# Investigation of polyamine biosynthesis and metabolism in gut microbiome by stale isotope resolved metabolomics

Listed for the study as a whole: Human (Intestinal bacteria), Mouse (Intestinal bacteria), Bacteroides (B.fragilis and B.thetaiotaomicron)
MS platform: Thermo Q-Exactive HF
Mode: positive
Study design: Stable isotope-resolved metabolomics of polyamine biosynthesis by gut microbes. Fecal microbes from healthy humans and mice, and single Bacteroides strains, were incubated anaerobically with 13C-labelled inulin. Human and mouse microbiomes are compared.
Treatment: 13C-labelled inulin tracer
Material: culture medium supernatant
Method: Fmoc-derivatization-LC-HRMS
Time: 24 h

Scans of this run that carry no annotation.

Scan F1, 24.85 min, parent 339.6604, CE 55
x <- c(238.495, 219.943, 124.051, 55.011)
I <- c(100, 99, 86, 71)

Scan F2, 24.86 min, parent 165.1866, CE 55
x <- c(91.419, 87.516, 86.255)
I <- c(100, 94, 92)

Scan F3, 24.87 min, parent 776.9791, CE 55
x <- c(171.991, 113.291, 155.591, 222.791, 71.629, 61.505, 74.663)
I <- c(100, 95, 94, 91, 76, 72, 67)

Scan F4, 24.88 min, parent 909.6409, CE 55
x <- c(571.308, 596.501, 359.836, 113.017, 307.289, 106.107, 69.948)
I <- c(100, 100, 98, 85, 80, 75, 69)

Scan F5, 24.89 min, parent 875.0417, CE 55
x <- c(679.312, 698.100, 767.700, 609.163, 456.680, 200.907, 72.015)
I <- c(100, 97, 86, 82, 78, 75, 67)

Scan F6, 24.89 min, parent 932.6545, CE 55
x <- c(776.587, 697.026, 542.713, 69.094, 65.919)
I <- c(100, 97, 93, 88, 80)

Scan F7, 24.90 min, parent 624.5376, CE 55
x <- c(145.138, 241.946, 82.051, 172.913, 104.086)
I <- c(100, 100, 99, 98, 93)

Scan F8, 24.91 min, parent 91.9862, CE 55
x <- c(87.796, 66.150, 66.955, 66.032)
I <- c(100, 99, 97, 82)

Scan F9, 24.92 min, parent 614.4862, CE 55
x <- c(105.149, 489.079, 223.351, 155.249, 114.255, 54.713, 56.722, 54.784)
I <- c(100, 93, 93, 87, 87, 76, 72, 64)

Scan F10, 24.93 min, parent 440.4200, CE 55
x <- c(180.871, 232.811, 106.896, 322.461, 253.454)
I <- c(100, 86, 76, 75, 73)

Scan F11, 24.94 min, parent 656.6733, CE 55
x <- c(350.978, 264.817, 106.080, 101.045)
I <- c(100, 90, 87, 77)

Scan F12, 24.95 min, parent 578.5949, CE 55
x <- c(128.211, 82.766, 241.104, 64.330, 79.394, 70.926, 50.848, 71.304, 60.150)
I <- c(100, 100, 98, 93, 89, 88, 85, 84, 78)

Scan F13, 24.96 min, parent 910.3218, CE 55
x <- c(639.001, 490.685, 196.058, 74.659, 73.175, 101.665)
I <- c(100, 90, 84, 83, 79, 78)

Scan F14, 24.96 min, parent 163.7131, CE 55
x <- c(53.264, 56.782, 63.882)
I <- c(100, 91, 87)

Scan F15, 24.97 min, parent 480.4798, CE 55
x <- c(146.164, 205.870, 280.272, 264.002, 253.103, 65.897)
I <- c(100, 92, 83, 81, 77, 72)

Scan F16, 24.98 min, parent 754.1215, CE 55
x <- c(721.536, 527.218, 597.633, 296.229, 85.869)
I <- c(100, 96, 85, 84, 79)

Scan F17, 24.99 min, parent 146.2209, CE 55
x <- c(87.692, 83.490, 90.754, 88.652, 62.471, 57.146, 52.176)
I <- c(100, 90, 87, 86, 82, 77, 71)

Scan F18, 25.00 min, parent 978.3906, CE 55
x <- c(706.143, 906.484, 550.174, 562.601, 298.348)
I <- c(100, 96, 95, 92, 84)

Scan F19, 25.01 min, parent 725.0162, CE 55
x <- c(86.052, 228.057, 142.057, 130.037)
I <- c(100, 73, 70, 67)

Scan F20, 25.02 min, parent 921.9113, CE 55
x <- c(188.899, 679.420, 873.289, 410.841, 272.199, 849.884, 322.889, 282.690)
I <- c(100, 97, 87, 82, 81, 80, 70, 70)

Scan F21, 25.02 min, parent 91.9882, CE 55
x <- c(63.689, 86.696, 87.830, 82.967, 52.840)
I <- c(100, 99, 98, 76, 72)

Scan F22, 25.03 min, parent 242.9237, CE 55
x <- c(95.823, 102.267, 103.061, 144.298, 111.073, 142.405, 70.138, 70.158, 66.616)
I <- c(100, 99, 97, 95, 94, 94, 86, 82, 80)

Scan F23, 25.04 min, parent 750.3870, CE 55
x <- c(342.131, 594.069, 165.084, 137.817, 626.310)
I <- c(100, 93, 91, 85, 85)

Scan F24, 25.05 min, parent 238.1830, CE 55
x <- c(140.325, 186.701, 68.670, 218.393, 90.693, 50.336, 61.802)
I <- c(100, 84, 77, 76, 72, 70, 59)

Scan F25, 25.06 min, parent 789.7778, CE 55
x <- c(174.341, 424.998, 109.524, 438.270, 91.510, 71.702, 66.780)
I <- c(100, 96, 92, 90, 83, 82, 81)

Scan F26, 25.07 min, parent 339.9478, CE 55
x <- c(235.366, 149.719, 307.847, 204.647, 116.309, 99.988, 62.650, 68.263)
I <- c(100, 100, 92, 88, 84, 82, 75, 74)

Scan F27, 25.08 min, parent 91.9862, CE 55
x <- c(88.600, 74.254, 50.931, 51.860)
I <- c(100, 88, 81, 74)

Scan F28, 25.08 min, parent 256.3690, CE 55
x <- c(197.441, 73.710, 120.271, 53.939, 53.083)
I <- c(100, 96, 92, 78, 77)

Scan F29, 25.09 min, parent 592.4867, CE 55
x <- c(204.823, 444.748, 380.967, 58.952, 59.965)
I <- c(100, 76, 73, 68, 63)

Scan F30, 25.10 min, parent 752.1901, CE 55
x <- c(372.861, 376.666, 163.008, 53.027, 81.998)
I <- c(100, 98, 96, 91, 85)
